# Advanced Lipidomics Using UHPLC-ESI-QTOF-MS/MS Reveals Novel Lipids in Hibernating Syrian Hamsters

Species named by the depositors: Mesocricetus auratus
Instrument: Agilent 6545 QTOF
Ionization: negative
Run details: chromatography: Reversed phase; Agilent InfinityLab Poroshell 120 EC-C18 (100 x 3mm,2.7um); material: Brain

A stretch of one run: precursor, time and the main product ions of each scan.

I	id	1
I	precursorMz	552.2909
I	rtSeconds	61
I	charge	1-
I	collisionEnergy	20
(182.016,999) | (255.232,908) |
(342.881,749) | (437.180,746) |
(552.291,732) | (348.138,657) |
(384.222,616) | (349.943,601) |
(282.954,599) | (97.030,596)

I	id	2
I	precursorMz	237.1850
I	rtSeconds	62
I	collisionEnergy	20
(42.939,999) | (93.857,320) |
(148.192,276) | (118.939,173) |
(81.040,168) | (100.118,140) |
(209.091,137)

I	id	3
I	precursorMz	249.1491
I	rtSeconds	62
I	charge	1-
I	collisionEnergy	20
(246.147,999) | (186.995,869) |
(205.159,806) | (177.041,731) |
(137.096,451) | (203.026,330) |
(87.993,279) | (238.863,180) |
(142.946,133) | (51.050,114)

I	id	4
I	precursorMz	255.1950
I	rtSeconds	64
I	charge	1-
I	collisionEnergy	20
(41.015,999) | (255.194,942) |
(131.081,656) | (147.075,625) |
(193.122,495) | (129.056,423) |
(85.063,390) | (57.036,324) |
(116.838,303) | (113.927,239)

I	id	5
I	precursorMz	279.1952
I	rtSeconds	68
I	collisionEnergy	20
(125.096,999) | (263.034,647) |
(63.006,623) | (261.177,490) |
(78.956,465) | (279.197,444) |
(250.980,344) | (230.218,332) |
(140.083,319) | (121.105,261)

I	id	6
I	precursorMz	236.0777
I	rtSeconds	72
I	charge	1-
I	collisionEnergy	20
(154.010,999) | (79.939,750) |
(221.845,696) | (112.047,683) |
(154.062,649) | (104.054,634) |
(132.050,607) | (145.854,592) |
(178.094,320) | (198.084,248)

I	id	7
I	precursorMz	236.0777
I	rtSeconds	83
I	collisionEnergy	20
(130.176,999) | (138.030,897) |
(188.114,855) | (108.945,833) |
(63.961,812) | (80.035,797) |
(172.130,770) | (48.976,726) |
(92.996,714) | (48.966,428)

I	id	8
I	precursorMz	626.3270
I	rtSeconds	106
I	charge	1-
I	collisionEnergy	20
(626.334,999) | (452.277,875) |
(183.161,258) | (255.230,241) |
(523.918,226) | (155.031,204) |
(567.121,194) | (130.072,192) |
(77.038,181) | (276.855,168)

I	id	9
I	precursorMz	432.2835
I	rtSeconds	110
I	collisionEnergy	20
(59.014,999) | (388.286,757) |
(343.298,510) | (388.326,498) |
(344.298,468) | (432.283,460) |
(264.237,439) | (78.957,425) |
(61.986,407) | (82.096,389)

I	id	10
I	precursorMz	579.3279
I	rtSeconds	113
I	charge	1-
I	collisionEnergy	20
(579.329,999) | (173.080,277) |
(519.164,95) | (519.363,91) |
(159.063,83) | (444.933,81) |
(541.603,79) | (415.187,76) |
(463.272,70) | (412.727,68)

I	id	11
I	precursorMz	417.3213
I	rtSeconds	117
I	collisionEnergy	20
(59.014,999) | (135.031,625) |
(252.910,158) | (297.244,147) |
(329.091,131) | (253.066,116) |
(41.046,100) | (359.250,71) |
(269.082,70) | (366.400,57)

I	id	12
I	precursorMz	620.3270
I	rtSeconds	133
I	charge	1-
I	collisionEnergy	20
(131.033,999) | (152.017,940) |
(173.043,840) | (167.009,781) |
(213.186,682) | (462.925,513) |
(214.047,497) | (179.102,490) |
(109.890,446) | (518.586,419)

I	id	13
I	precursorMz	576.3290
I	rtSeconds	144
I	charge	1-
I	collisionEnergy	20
(131.034,999) | (576.331,596) |
(462.298,255) | (60.905,162) |
(152.998,132) | (107.081,132) |
(402.338,103) | (502.117,101) |
(136.963,93) | (384.058,91)

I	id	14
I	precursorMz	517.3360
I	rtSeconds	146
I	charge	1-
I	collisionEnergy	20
(169.049,999) | (99.045,727) |
(187.062,713) | (125.061,713) |
(456.810,599) | (379.041,561) |
(205.070,512) | (150.187,461) |
(359.083,426) | (142.977,411)

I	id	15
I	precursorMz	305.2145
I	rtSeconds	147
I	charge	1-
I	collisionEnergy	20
(305.216,999) | (59.013,745) |
(79.957,428) | (141.018,329) |
(265.037,239) | (141.055,170) |
(236.300,103) | (144.886,89) |
(286.248,80) | (204.996,69)

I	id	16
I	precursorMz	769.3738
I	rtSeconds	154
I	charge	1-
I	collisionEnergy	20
(769.376,999) | (612.517,125) |
(606.297,118) | (187.061,116) |
(43.933,115) | (297.037,104) |
(463.825,72) | (69.035,69) |
(217.828,62) | (579.225,55)

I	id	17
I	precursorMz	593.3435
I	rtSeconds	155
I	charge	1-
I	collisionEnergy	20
(593.342,999) | (159.059,419) |
(479.297,347) | (110.986,285) |
(347.005,267) | (139.110,239) |
(481.313,213) | (309.076,213) |
(152.997,183) | (281.243,178)

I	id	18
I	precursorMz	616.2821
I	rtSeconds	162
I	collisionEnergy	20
(452.277,999) | (534.278,610) |
(255.232,316) | (207.136,219) |
(418.965,171) | (589.613,162) |
(128.036,150) | (64.002,117) |
(226.854,115) | (478.299,115)

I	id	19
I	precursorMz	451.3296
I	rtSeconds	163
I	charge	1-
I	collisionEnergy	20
(255.233,999) | (451.328,278) |
(196.039,58) | (193.084,56) |
(65.002,54) | (171.103,37) |
(371.315,34) | (433.314,33) |
(85.028,29) | (214.034,26)

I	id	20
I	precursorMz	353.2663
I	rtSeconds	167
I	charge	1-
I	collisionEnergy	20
(281.249,999) | (148.010,867) |
(321.244,861) | (335.291,806) |
(306.909,739) | (171.101,668) |
(265.147,636) | (255.230,605) |
(338.844,503) | (211.964,363)

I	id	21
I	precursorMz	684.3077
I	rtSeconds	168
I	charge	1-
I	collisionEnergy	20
(602.305,999) | (237.221,165) |
(502.293,118) | (500.876,117) |
(255.230,111) | (165.051,107) |
(600.324,102) | (582.357,98) |
(438.162,96) | (83.009,91)

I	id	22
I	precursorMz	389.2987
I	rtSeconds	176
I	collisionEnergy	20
(59.013,999) | (61.987,403) |
(154.057,230) | (254.249,214) |
(44.030,205) | (142.018,178) |
(143.992,177) | (291.196,174) |
(254.060,172) | (183.001,148)

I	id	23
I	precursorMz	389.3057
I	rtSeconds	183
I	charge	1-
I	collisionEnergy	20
(317.285,999) | (389.306,904) |
(59.014,354) | (255.235,203) |
(243.933,199) | (143.019,178) |
(293.180,177) | (187.961,162) |
(101.966,161) | (182.968,122)

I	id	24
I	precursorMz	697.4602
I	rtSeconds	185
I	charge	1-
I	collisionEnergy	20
(337.234,999) | (533.453,540) |
(534.455,288) | (255.231,232) |
(85.009,195) | (502.428,167) |
(637.289,128) | (135.033,112) |
(547.287,106) | (649.659,98)

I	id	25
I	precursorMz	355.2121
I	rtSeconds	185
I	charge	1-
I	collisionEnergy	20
(255.232,999) | (98.971,855) |
(309.149,83) | (116.929,68) |
(320.262,59) | (289.018,58) |
(243.098,57) | (311.167,45) |
(59.016,44) | (179.996,40)

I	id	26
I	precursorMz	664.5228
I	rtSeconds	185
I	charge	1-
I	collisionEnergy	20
(255.231,999) | (256.237,252) |
(337.233,242) | (646.339,173) |
(501.214,167) | (408.284,126) |
(139.042,111) | (579.275,104) |
(50.037,87) | (130.943,85)

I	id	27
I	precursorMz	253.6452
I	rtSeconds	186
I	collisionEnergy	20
(165.092,999) | (93.010,815) |
(123.083,579) | (209.151,556) |
(153.091,462) | (150.089,456) |
(228.143,419) | (140.054,381) |
(109.101,180) | (149.970,128)

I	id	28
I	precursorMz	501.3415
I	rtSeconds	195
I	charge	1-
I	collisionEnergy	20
(143.034,999) | (97.053,190) |
(235.082,182) | (243.125,176) |
(283.269,159) | (187.095,130) |
(59.013,103) | (85.006,100) |
(262.133,81) | (159.935,77)

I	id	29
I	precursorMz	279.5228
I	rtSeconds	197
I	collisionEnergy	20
(235.156,999) | (166.205,795) |
(151.077,612) | (45.995,610) |
(41.003,510) | (178.921,276) |
(40.054,194) | (143.850,121)

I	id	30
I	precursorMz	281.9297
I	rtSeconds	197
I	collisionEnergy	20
(281.249,999) | (282.253,333)

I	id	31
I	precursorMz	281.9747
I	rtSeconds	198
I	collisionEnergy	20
(281.249,999) | (282.252,352)

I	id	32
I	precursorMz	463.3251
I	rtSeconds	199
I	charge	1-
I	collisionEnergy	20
(59.014,999) | (281.249,303) |
(379.773,292) | (294.073,230) |
(211.136,230) | (355.274,207) |
(279.121,161) | (157.898,154) |
(139.155,96) | (277.173,88)

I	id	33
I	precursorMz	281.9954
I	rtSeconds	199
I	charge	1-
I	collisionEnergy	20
(281.249,999) | (282.252,490)

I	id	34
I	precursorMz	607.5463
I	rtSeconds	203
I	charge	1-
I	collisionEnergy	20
(281.248,999) | (534.351,451) |
(282.250,328) | (283.264,262) |
(340.889,213) | (143.073,212) |
(119.037,141) | (133.066,137) |
(547.061,125) | (59.013,124)

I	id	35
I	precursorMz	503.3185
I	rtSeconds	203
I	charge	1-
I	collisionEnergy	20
(117.037,999) | (335.292,941) |
(296.977,328) | (383.302,289) |
(169.071,256) | (171.046,252) |
(68.997,249) | (256.008,229) |
(421.241,223) | (467.480,195)

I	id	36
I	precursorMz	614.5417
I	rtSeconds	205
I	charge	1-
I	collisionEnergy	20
(283.264,999) | (284.266,800) |
(112.988,205) | (451.281,127) |
(491.845,122) | (181.086,121) |
(219.019,92) | (44.950,83) |
(507.003,82) | (281.249,80)

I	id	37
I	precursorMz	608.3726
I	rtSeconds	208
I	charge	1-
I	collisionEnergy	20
(283.263,999) | (85.009,864) |
(309.282,814) | (451.279,409) |
(107.050,351) | (170.947,351) |
(217.956,326) | (229.947,322) |
(296.229,317) | (521.285,309)

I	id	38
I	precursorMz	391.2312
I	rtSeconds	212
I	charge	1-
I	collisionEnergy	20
(59.014,999) | (60.018,137) |
(61.018,104) | (255.235,27)

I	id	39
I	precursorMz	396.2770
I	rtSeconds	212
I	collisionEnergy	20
(117.036,999) | (255.233,860) |
(396.277,641) | (118.039,359) |
(376.269,327) | (121.026,281) |
(138.022,273) | (141.031,256) |
(256.232,196) | (356.270,191)

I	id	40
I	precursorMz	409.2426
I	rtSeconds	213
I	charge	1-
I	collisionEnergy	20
(132.996,999) | (151.008,229) |
(255.231,214) | (153.000,112) |
(325.183,103) | (207.221,99) |
(256.236,96) | (133.997,93) |
(392.156,70) | (137.061,70)

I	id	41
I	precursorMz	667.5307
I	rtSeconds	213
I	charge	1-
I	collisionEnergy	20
(667.531,999) | (255.231,301) |
(291.030,72) | (560.297,69) |
(116.905,65) | (61.989,65) |
(74.042,59) | (301.901,59) |
(502.288,56) | (499.387,52)

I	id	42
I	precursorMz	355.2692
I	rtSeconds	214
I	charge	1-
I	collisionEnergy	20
(283.265,999) | (117.036,815) |
(271.223,199) | (45.993,177) |
(225.078,135) | (156.165,127) |
(263.242,120) | (227.142,115) |
(284.264,107) | (301.835,95)

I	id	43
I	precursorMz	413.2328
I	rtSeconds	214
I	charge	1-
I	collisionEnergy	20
(59.014,999) | (255.233,833) |
(413.234,113) | (325.164,84) |
(100.965,76) | (280.282,68) |
(249.040,59) | (372.434,50) |
(395.289,38) | (255.719,35)

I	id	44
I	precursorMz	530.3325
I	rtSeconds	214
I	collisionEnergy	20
(61.988,999) | (172.998,817) |
(152.992,324) | (198.119,312) |
(172.002,287) | (151.993,270) |
(383.881,263) | (378.237,219) |
(401.440,214) | (156.035,161)

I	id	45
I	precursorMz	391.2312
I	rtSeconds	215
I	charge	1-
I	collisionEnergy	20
(59.014,999) | (61.018,151) |
(60.018,141) | (255.231,60) |
(132.998,32) | (182.969,21)

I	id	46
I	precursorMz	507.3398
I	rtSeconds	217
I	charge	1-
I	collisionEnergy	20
(59.015,999) | (310.283,757) |
(148.984,324) | (149.978,245) |
(281.251,190) | (283.960,162) |
(408.902,133) | (332.661,119) |
(105.070,108) | (48.989,102)

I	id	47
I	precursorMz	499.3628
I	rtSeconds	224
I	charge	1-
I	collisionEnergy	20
(97.066,999) | (283.264,683) |
(499.365,605) | (233.104,478) |
(123.967,344) | (159.066,304) |
(45.993,293) | (212.997,289) |
(160.062,287) | (334.979,287)

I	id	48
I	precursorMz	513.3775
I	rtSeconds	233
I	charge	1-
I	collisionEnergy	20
(283.264,999) | (125.097,813) |
(63.007,674) | (452.336,590) |
(111.081,579) | (410.949,527) |
(453.350,522) | (229.104,446) |
(173.080,409) | (428.461,402)

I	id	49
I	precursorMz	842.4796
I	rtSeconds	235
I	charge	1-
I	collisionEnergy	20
(842.482,999) | (130.942,629) |
(678.944,505) | (697.356,492) |
(122.967,439) | (85.006,390) |
(329.942,390) | (168.972,383) |
(436.025,365) | (141.088,358)

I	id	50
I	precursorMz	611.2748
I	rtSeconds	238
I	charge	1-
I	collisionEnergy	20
(365.266,999) | (141.017,436) |
(283.263,191) | (112.987,102) |
(223.020,80) | (447.271,70) |
(366.269,67) | (83.050,61) |
(284.266,54) | (529.273,50)

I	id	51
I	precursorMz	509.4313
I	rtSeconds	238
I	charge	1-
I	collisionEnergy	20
(283.264,999) | (59.013,219) |
(284.267,107) | (81.026,35) |
(209.126,31) | (352.690,30) |
(373.687,30) | (345.264,30) |
(112.982,30) | (357.274,28)

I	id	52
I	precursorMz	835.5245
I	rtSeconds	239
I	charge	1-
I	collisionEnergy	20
(365.268,999) | (447.275,312) |
(671.521,282) | (835.518,218) |
(589.513,184) | (753.513,159) |
(517.651,150) | (778.333,142) |
(445.231,119) | (223.021,113)

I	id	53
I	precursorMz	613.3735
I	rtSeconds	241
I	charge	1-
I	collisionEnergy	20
(85.008,999) | (284.266,238) |
(283.263,183) | (84.011,182) |
(65.002,161) | (285.270,150) |
(123.079,103) | (141.019,93) |
(157.125,75) | (357.840,73)

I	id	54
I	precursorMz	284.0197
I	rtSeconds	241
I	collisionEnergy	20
(283.265,999) | (284.268,480)

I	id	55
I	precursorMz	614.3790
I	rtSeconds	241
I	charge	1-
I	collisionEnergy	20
(85.008,999) | (464.317,372) |
(284.266,330) | (123.080,290) |
(283.263,206) | (52.028,204) |
(571.797,158) | (99.046,156) |
(285.267,156) | (614.382,154)

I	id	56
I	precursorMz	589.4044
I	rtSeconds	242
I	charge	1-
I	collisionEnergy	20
(59.014,999) | (61.987,929) |
(41.999,801) | (283.262,596) |
(343.220,339) | (127.039,305) |
(187.938,302) | (585.980,269) |
(192.226,245) | (107.049,240)

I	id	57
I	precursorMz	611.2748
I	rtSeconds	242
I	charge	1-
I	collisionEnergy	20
(283.264,999) | (141.016,172) |
(365.266,154) | (284.265,102) |
(157.122,64) | (305.147,50) |
(531.478,46) | (350.274,39) |
(113.023,38) | (133.973,38)

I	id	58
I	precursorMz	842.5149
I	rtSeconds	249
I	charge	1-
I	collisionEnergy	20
(842.516,999) | (450.230,217) |
(678.961,206) | (203.783,200) |
(403.421,191) | (130.942,183) |
(340.253,181) | (431.654,176) |
(326.998,161) | (806.958,153)

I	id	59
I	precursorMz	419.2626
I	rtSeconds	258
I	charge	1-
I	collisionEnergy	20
(59.014,999) | (60.017,123) |
(61.019,92)

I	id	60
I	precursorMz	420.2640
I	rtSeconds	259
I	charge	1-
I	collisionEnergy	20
(59.014,999) | (61.019,287) |
(60.017,149) | (420.265,22)

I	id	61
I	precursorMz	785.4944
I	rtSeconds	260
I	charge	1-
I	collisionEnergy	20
(785.495,999) | (61.987,339) |
(315.189,185) | (283.268,179) |
(225.114,168) | (85.007,164) |
(333.791,141) | (175.079,119) |
(125.068,115) | (768.418,110)

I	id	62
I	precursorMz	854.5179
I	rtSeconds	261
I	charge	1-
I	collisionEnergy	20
(854.518,999) | (186.065,335) |
(519.214,242) | (756.951,190) |
(277.347,183) | (647.882,157) |
(837.509,151) | (816.522,138) |
(754.371,137) | (570.353,134)

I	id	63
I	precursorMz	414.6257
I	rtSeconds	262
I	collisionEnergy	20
(59.014,999) | (371.331,254) |
(282.090,221) | (397.314,169) |
(122.960,165) | (269.253,137) |
(367.408,129) | (256.949,128) |
(311.253,122) | (389.206,113)

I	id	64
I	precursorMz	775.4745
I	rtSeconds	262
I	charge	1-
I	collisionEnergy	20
(775.481,999) | (628.278,851) |
(283.264,699) | (97.030,699) |
(281.248,599) | (62.986,492) |
(681.716,480) | (447.261,472) |
(661.406,447) | (282.247,440)

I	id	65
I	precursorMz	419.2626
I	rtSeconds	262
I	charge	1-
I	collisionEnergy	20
(59.014,999) | (60.018,137) |
(61.018,101) | (132.995,35) |
(283.264,34) | (419.261,29) |
(153.001,22)

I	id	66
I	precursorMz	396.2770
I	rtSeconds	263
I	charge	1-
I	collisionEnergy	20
(191.984,999) | (65.003,992) |
(311.168,807) | (127.039,778) |
(284.182,717) | (281.033,685) |
(334.350,586) | (83.050,465) |
(214.150,447) | (111.080,363)

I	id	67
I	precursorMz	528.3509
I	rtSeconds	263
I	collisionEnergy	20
(110.007,999) | (111.003,821) |
(528.352,667) | (509.339,538) |
(508.350,337) | (484.388,244) |
(490.805,214) | (141.014,198) |
(508.278,183) | (203.868,171)

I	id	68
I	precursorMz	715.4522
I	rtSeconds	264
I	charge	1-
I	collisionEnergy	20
(715.459,999) | (469.938,281) |
(255.230,210) | (384.917,199) |
(61.989,184) | (468.967,169) |
(706.341,156) | (492.700,148) |
(685.268,133) | (452.971,133)

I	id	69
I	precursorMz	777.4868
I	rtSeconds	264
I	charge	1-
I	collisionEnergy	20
(752.595,999) | (217.090,786) |
(61.988,785) | (544.551,645) |
(124.041,602) | (137.050,550) |
(387.429,547) | (531.277,500) |
(315.775,468) | (307.193,465)

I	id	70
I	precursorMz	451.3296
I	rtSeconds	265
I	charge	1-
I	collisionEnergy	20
(451.328,999) | (407.352,480) |
(204.971,365) | (123.083,244) |
(139.073,207) | (283.262,200) |
(42.998,198) | (100.965,190) |
(115.038,180) | (48.945,178)

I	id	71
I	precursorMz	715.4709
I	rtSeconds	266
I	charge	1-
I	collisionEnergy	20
(357.932,999) | (204.966,912) |
(469.008,800) | (267.233,783) |
(266.161,774) | (283.264,709) |
(297.241,696) | (238.033,696) |
(240.133,673) | (469.941,636)

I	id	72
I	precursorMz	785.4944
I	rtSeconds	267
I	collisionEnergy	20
(61.988,999) | (785.494,662) |
(722.492,224) | (522.860,207) |
(373.904,177) | (241.778,173) |
(59.013,151) | (682.978,151) |
(283.263,138) | (592.539,136)

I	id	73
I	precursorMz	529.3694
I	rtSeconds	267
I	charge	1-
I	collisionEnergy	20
(174.083,999) | (59.014,992) |
(387.930,582) | (111.004,572) |
(141.014,562) | (229.141,469) |
(131.097,395) | (110.006,321) |
(304.937,321) | (427.183,272)

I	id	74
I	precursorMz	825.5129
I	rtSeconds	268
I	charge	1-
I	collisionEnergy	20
(85.007,999) | (825.504,309) |
(307.019,196) | (720.449,193) |
(768.485,170) | (432.962,169) |
(158.970,167) | (676.930,158) |
(426.120,144) | (111.044,137)

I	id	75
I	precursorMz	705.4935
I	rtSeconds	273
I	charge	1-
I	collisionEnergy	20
(705.495,999) | (405.228,545) |
(61.989,461) | (321.129,444) |
(99.009,441) | (561.319,368) |
(283.258,332) | (157.048,316) |
(229.160,276) | (221.117,273)

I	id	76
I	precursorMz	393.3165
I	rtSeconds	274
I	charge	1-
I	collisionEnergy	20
(312.173,999) | (42.002,900) |
(311.169,776) | (311.296,739) |
(283.260,684) | (63.005,608) |
(65.002,471) | (181.121,469) |
(64.006,435) | (303.195,385)

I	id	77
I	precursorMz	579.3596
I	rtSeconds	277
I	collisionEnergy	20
(59.014,999) | (519.372,506) |
(527.315,182) | (415.890,176) |
(277.121,172) | (96.961,153) |
(334.778,150) | (579.358,87) |
(374.016,81) | (355.417,78)

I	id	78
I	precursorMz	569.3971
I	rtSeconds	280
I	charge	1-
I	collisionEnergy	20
(277.122,999) | (259.109,337) |
(217.121,221) | (368.301,214) |
(71.013,205) | (130.033,118) |
(410.034,111) | (97.030,101) |
(278.123,101) | (569.401,86)

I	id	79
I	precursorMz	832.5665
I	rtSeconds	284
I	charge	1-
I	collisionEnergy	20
(758.535,999) | (340.990,259) |
(61.989,248) | (389.264,244) |
(322.024,240) | (747.476,231) |
(832.557,230) | (759.528,210) |
(141.005,207) | (511.195,200)

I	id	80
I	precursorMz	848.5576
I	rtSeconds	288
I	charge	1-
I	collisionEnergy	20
(774.532,999) | (848.565,579) |
(756.511,537) | (684.896,532) |
(731.291,515) | (765.810,485) |
(740.531,433) | (227.100,382) |
(788.556,339) | (770.529,322)

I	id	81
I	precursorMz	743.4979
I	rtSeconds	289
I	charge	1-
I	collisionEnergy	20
(337.304,999) | (306.994,835) |
(219.174,795) | (61.988,627) |
(335.985,627) | (347.185,577) |
(269.208,574) | (85.008,560) |
(560.898,509) | (474.377,495)

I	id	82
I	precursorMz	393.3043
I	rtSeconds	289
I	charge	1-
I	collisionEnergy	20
(311.296,999) | (63.005,639) |
(65.002,562) | (311.167,451) |
(356.099,228) | (260.891,223) |
(202.041,223) | (115.075,207) |
(152.839,204) | (350.867,203)

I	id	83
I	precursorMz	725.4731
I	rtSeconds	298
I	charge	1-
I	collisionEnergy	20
(642.936,999) | (603.485,876) |
(725.470,716) | (63.974,537) |
(130.946,484) | (172.189,450) |
(258.935,439) | (412.227,363) |
(143.988,360) | (505.572,332)

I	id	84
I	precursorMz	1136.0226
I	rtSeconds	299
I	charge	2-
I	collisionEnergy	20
(1106.010,999) | (1106.516,330) |
(1107.022,176) | (1076.006,148) |
(1106.980,97) | (534.567,83) |
(399.354,74) | (85.008,71) |
(1106.401,70) | (509.714,68)

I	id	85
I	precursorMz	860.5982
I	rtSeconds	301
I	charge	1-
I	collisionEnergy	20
(786.558,999) | (787.560,280) |
(430.672,240) | (538.905,233) |
(690.974,232) | (265.147,227) |
(860.610,216) | (156.982,205) |
(481.655,188) | (481.244,182)

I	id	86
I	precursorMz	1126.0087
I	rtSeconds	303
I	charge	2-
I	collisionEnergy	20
(1096.497,999) | (1095.997,614) |
(1096.996,269) | (1586.706,127) |
(523.122,124) | (246.949,122) |
(447.691,116) | (1456.113,105) |
(893.223,102) | (1578.278,85)

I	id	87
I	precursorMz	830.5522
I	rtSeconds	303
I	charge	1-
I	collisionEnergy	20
(130.945,999) | (830.552,748) |
(770.530,710) | (771.520,640) |
(429.232,572) | (141.055,516) |
(332.788,498) | (812.497,441) |
(770.491,394) | (170.057,351)

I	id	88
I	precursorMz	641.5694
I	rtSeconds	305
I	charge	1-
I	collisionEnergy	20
(61.988,999) | (255.232,713) |
(112.983,58) | (619.450,48) |
(581.529,38) | (96.962,37) |
(477.988,32) | (310.750,31) |
(256.142,29) | (180.187,28)

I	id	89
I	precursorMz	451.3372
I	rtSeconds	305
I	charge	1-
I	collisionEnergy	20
(117.037,999) | (411.323,508) |
(270.943,209) | (183.002,199) |
(71.071,185) | (286.974,181) |
(116.039,177) | (376.376,111) |
(343.137,111) | (122.940,107)

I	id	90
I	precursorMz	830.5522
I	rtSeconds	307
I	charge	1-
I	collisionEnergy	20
(830.562,999) | (419.368,994) |
(142.019,902) | (351.289,810) |
(61.989,734) | (486.717,725) |
(756.510,722) | (812.594,569) |
(367.234,568) | (389.751,524)

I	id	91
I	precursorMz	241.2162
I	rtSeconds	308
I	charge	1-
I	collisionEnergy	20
(177.831,999) | (59.013,855) |
(213.094,566) | (157.972,520) |
(156.087,458) | (195.115,449) |
(163.972,376) | (76.956,318) |
(53.949,264) | (95.089,186)

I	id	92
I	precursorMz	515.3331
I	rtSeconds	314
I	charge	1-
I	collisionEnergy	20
(59.014,999) | (325.183,170) |
(478.286,109) | (42.999,106) |
(60.018,101) | (142.976,93) |
(423.358,80) | (167.975,80) |
(308.935,78) | (141.014,72)

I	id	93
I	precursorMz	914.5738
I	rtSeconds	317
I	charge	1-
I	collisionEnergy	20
(141.016,999) | (59.013,260) |
(439.086,106) | (480.102,98) |
(555.200,91) | (652.325,66) |
(801.203,63) | (304.024,62) |
(82.873,58) | (449.167,56)

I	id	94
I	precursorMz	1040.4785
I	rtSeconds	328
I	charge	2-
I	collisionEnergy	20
(141.015,999) | (118.923,742) |
(950.453,644) | (950.951,591) |
(59.013,504) | (812.942,471) |
(118.967,335) | (142.021,294) |
(223.018,250) | (948.023,226)

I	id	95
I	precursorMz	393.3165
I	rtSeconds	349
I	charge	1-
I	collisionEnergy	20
(255.231,999) | (63.005,992) |
(125.049,490) | (65.001,412) |
(129.091,405) | (183.067,373) |
(146.052,312) | (124.999,273) |
(147.001,268) | (380.348,253)

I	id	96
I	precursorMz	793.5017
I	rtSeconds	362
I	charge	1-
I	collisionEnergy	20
(793.508,999) | (61.989,180) |
(483.013,122) | (255.236,117) |
(764.368,116) | (116.969,115) |
(410.379,112) | (652.237,104) |
(247.219,88) | (366.742,88)

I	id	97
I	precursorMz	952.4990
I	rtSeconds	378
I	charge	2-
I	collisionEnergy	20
(952.499,999) | (116.973,440) |
(210.177,298) | (494.508,293) |
(1534.690,280) | (324.207,248) |
(94.720,248) | (1689.503,248) |
(239.876,235) | (541.814,232)

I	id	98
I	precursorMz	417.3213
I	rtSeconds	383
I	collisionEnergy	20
(59.014,999) | (329.090,246) |
(343.300,220) | (346.130,204) |
(296.067,201) | (168.985,192) |
(309.129,184) | (209.981,176) |
(267.027,165) | (335.144,159)

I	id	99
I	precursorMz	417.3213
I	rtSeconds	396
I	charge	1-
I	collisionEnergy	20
(59.014,999) | (61.989,217) |
(322.854,208) | (190.994,107) |
(398.161,85) | (77.102,78) |
(173.080,64) | (319.932,50) |
(119.076,28) | (341.736,23)

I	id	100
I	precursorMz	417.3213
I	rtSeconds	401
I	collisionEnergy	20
(59.014,999) | (283.265,218) |
(57.974,208) | (61.953,171) |
(181.000,141) | (358.307,112) |
(118.073,102) | (286.052,98) |
(305.677,78) | (279.811,75)
